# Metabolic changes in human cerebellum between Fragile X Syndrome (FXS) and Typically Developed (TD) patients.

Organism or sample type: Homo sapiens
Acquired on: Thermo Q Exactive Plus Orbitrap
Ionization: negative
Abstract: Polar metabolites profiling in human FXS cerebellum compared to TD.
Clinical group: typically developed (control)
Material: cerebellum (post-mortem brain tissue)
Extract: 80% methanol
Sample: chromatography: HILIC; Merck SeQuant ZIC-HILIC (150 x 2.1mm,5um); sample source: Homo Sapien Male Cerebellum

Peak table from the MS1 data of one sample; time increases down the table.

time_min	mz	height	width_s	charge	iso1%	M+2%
8.19	272.935	6.1e4	10	1	26	-
8.19	291.131	5.5e4	4	-	-	-
8.19	329.087	5.4e4	6	-	-	-
8.19	101.932	5.2e4	9	-	-	-
8.19	183.986	5.1e4	9	-	-	-
8.19	284.980	4.0e4	7	-	-	-
8.19	356.051	3.5e4	11	-	-	-
8.19	253.988	3.4e4	9	-	-	-
8.19	94.029	3.2e4	10	-	-	-
8.19	385.147	3.1e4	6	-	-	-
8.19	288.951	2.7e4	13	-	-	-
8.19	172.105	2.6e4	33	-	-	-
8.19	245.987	2.5e4	6	-	-	-
8.19	337.089	2.2e5	10	1	12	-
8.19	301.998	5.5e4	5	-	-	-
8.19	262.972	3.9e4	10	-	-	-
8.19	393.955	2.6e4	7	-	-	-
8.21	173.008	2.1e5	20	-	-	-
8.21	347.051	6.4e4	10	-	-	-
8.21	364.092	5.7e4	6	-	-	-
8.21	288.930	4.1e4	7	-	-	-
8.21	460.110	4.0e4	7	-	-	-
8.21	125.034	3.6e4	20	-	-	-
8.21	365.136	3.1e4	14	-	-	-
8.21	409.042	2.4e4	7	-	-	-
8.22	335.095	1.0e5	19	1	24	-
8.22	308.033	7.0e4	9	1	8	-
8.22	343.076	2.8e4	16	-	-	-
8.22	471.071	2.6e4	9	-	-	-
8.22	436.113	2.3e4	7	-	-	-
8.24	286.978	1.4e5	15	-	-	-
8.24	75.007	1.1e5	110	-	-	-
8.24	451.011	9.2e4	13	1	29	44
8.24	472.066	9.1e4	7	1	28	42
8.24	124.001	9.1e4	12	-	-	-
8.24	270.077	6.3e4	10	-	-	-
8.24	201.965	4.7e4	13	-	-	-
8.24	101.071	3.8e4	14	-	-	-
8.24	439.055	3.6e4	14	-	-	-
8.24	220.987	3.6e4	13	-	-	-
8.24	291.946	3.1e4	19	-	-	-
8.24	168.102	2.9e4	17	-	-	-
8.24	257.078	2.7e4	14	-	-	-
8.24	349.046	2.7e4	9	-	-	-
8.24	298.024	1.2e5	13	1	11	-
8.24	387.987	2.6e4	8	-	-	-
8.26	146.058	1.1e5	14	-	-	-
8.26	205.922	5.7e4	16	-	-	-
8.26	113.023	5.3e4	52	-	-	-
8.26	175.000	5.1e4	9	-	-	-
8.26	276.948	5.0e4	14	-	-	-
8.26	276.955	5.0e4	13	-	-	-
8.26	255.019	4.8e4	20	-	-	-
8.26	145.013	3.5e4	14	-	-	-
8.26	209.030	3.2e4	27	-	-	-
8.26	95.984	2.9e4	20	-	-	-
8.26	256.020	2.6e4	6	-	-	-
8.26	448.974	2.4e4	10	-	-	-
8.26	501.217	2.9e4	12	1	25	-
8.28	125.006	1.1e5	14	-	-	-
8.28	117.018	1.1e5	148	-	-	-
8.28	322.022	9.6e4	12	1	14	-
8.28	218.992	9.1e4	14	-	-	-
8.28	112.987	7.3e4	16	-	-	-
8.28	431.952	5.8e4	10	1	22	-
8.28	125.003	5.0e4	13	-	-	-
8.28	418.001	4.8e4	12	-	-	-
8.28	149.986	4.7e4	10	-	-	-
8.28	470.061	3.4e4	7	-	-	-
8.28	487.201	3.2e4	9	-	-	-
8.28	314.019	2.9e4	9	-	-	-
8.29	502.030	2.4e4	13	-	-	-
8.29	646.049	2.3e4	9	-	-	-
8.31	359.043	1.1e5	7	1	17	-
8.31	111.008	1.1e5	29	-	-	-
8.31	99.007	1.0e5	22	-	-	-
8.31	499.052	9.9e4	8	1	12	18
8.31	367.052	9.4e4	9	1	21	-
8.31	521.034	7.0e4	9	1	13	20
8.31	189.003	6.0e4	13	-	-	-
8.31	576.954	6.0e4	11	1	25	63
8.31	365.036	5.9e4	8	1	12	-
8.31	253.002	4.8e4	10	-	-	-
8.31	102.018	4.4e4	17	-	-	-
8.31	478.937	4.3e4	6	-	-	-
8.31	624.067	3.4e4	9	-	-	-
8.31	476.936	3.2e4	6	1	49	-
8.31	168.049	3.0e4	30	-	-	-
8.31	224.932	2.9e4	17	-	-	-
8.31	385.063	2.9e4	12	-	-	-
8.31	94.992	2.8e4	16	-	-	-
8.31	480.975	2.4e4	9	-	-	-
8.31	592.928	2.3e4	12	-	-	-
8.31	375.015	2.3e4	6	-	-	-
8.31	371.083	6.4e4	10	1	16	-
8.31	394.099	2.8e4	9	1	21	-
8.33	275.950	2.2e5	14	-	-	-
8.33	190.035	1.8e5	13	-	-	-
8.33	238.020	1.4e5	14	-	-	-
8.33	79.956	1.4e5	16	-	-	-
